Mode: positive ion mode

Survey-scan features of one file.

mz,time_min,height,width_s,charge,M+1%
128.955,5.46,5.1e1,34,-,-
112.958,5.46,1.4e1,7,-,-
102.014,5.46,9.1e0,5,-,-
186.965,5.48,3.7e1,9,-,-
112.962,5.48,1.3e1,7,-,-
711.183,5.48,8.1e0,3,-,-
143.967,5.51,9.1e0,7,-,-
112.966,5.51,1.2e1,4,-,-
741.216,5.52,1.1e1,2,-,-
177.061,5.53,4.9e1,3,-,-
718.222,5.53,3.1e1,5,-,-
780.264,5.53,2.4e1,4,-,-
1526.398,5.53,2.2e1,2,-,-
802.229,5.53,2.1e1,3,-,-
791.154,5.54,4.2e1,3,-,-
783.285,5.54,2.2e1,3,-,-
683.208,5.54,1.7e1,3,-,-
717.200,5.54,1.6e1,4,-,-
839.161,5.54,1.3e1,3,-,-
735.346,5.55,1.6e1,3,-,-
725.198,5.58,3.2e1,3,-,-
154.996,5.62,1.3e1,3,-,-
156.974,5.63,1.0e1,6,-,-
114.976,5.64,1.0e1,5,-,-
139.993,5.66,1.1e1,4,-,-
158.008,5.67,3.1e1,29,-,-
130.013,5.67,1.4e1,14,-,-
112.018,5.68,2.4e1,13,-,-
171.993,5.69,1.2e1,4,-,-
451.151,5.70,2.5e1,4,-,-
622.159,5.70,1.2e1,3,-,-
497.250,5.71,1.2e1,3,-,-
186.962,5.72,4.8e1,8,-,-
516.253,5.72,1.3e1,4,-,-
145.933,5.72,1.2e1,6,-,-
331.082,5.72,2.2e1,5,-,-
112.963,5.72,1.2e1,4,-,-
199.995,5.72,9.1e0,3,-,-
1157.293,5.73,3.5e1,3,-,-
112.020,5.73,1.8e1,3,-,-
186.965,5.76,3.5e1,3,-,-
130.011,5.76,1.7e1,7,-,-
128.957,5.80,5.4e1,5,-,-
100.510,5.80,1.0e1,13,-,-
746.207,5.82,4.7e1,4,-,-
141.965,5.83,3.6e1,22,-,-
156.968,5.83,1.1e1,7,-,-
112.020,5.83,2.7e1,5,-,-
169.985,5.83,1.8e1,5,-,-
806.225,5.83,1.3e1,4,-,-
115.969,5.84,1.8e1,13,-,-
111.986,5.85,1.8e1,10,-,-
111.518,5.85,1.0e1,2,-,-
141.962,5.86,3.4e1,8,-,-
549.139,5.87,1.2e1,3,-,-
145.932,5.87,9.0e0,3,-,-
169.981,5.89,1.2e1,4,-,-
237.961,5.89,4.4e1,3,-,-
139.040,5.89,3.9e1,3,-,-
329.990,5.89,3.3e1,3,-,-
121.032,5.89,2.2e1,3,-,-
508.171,5.89,2.1e1,2,-,-
233.992,5.89,2.0e1,3,-,-
829.131,5.90,1.2e1,3,-,-
516.257,5.90,1.1e1,3,-,-
102.016,5.92,1.3e1,8,-,-
186.960,5.94,3.2e1,6,-,-
241.892,5.94,1.0e1,3,-,-
149.956,5.94,9.1e0,7,-,-
158.009,5.96,3.3e1,8,-,-
115.971,6.00,1.6e1,10,-,-
130.013,6.00,1.6e1,6,-,-
100.510,6.01,1.7e1,7,-,-
114.975,6.01,1.3e1,4,-,-
143.042,6.05,9.1e0,13,-,-
579.145,6.07,3.3e1,4,-,-
177.059,6.07,2.2e1,3,-,-
156.975,6.07,1.1e1,4,-,-
182.986,6.09,1.1e1,4,-,-
154.997,6.10,1.7e1,14,-,-
112.962,6.10,1.5e1,7,-,-
145.931,6.10,1.4e1,4,-,-
111.988,6.11,2.6e1,14,-,-
115.968,6.12,1.6e1,5,-,-
139.993,6.12,1.1e1,4,-,-
139.026,6.12,8.4e0,4,-,-
172.000,6.13,2.1e1,13,-,-
117.936,6.13,9.1e0,10,-,-
111.523,6.15,1.0e1,8,-,-
186.965,6.16,4.3e1,5,-,-
115.971,6.16,1.4e1,7,-,-
690.235,6.16,1.0e1,4,-,-
114.971,6.19,1.1e1,6,-,-
130.013,6.21,1.3e1,7,-,-
158.008,6.22,3.1e1,23,-,-
141.963,6.22,3.4e1,18,-,-
112.018,6.22,3.0e1,28,-,-
145.934,6.27,1.3e1,5,-,-
110.020,6.27,2.1e1,15,-,-
114.974,6.29,1.1e1,5,-,-
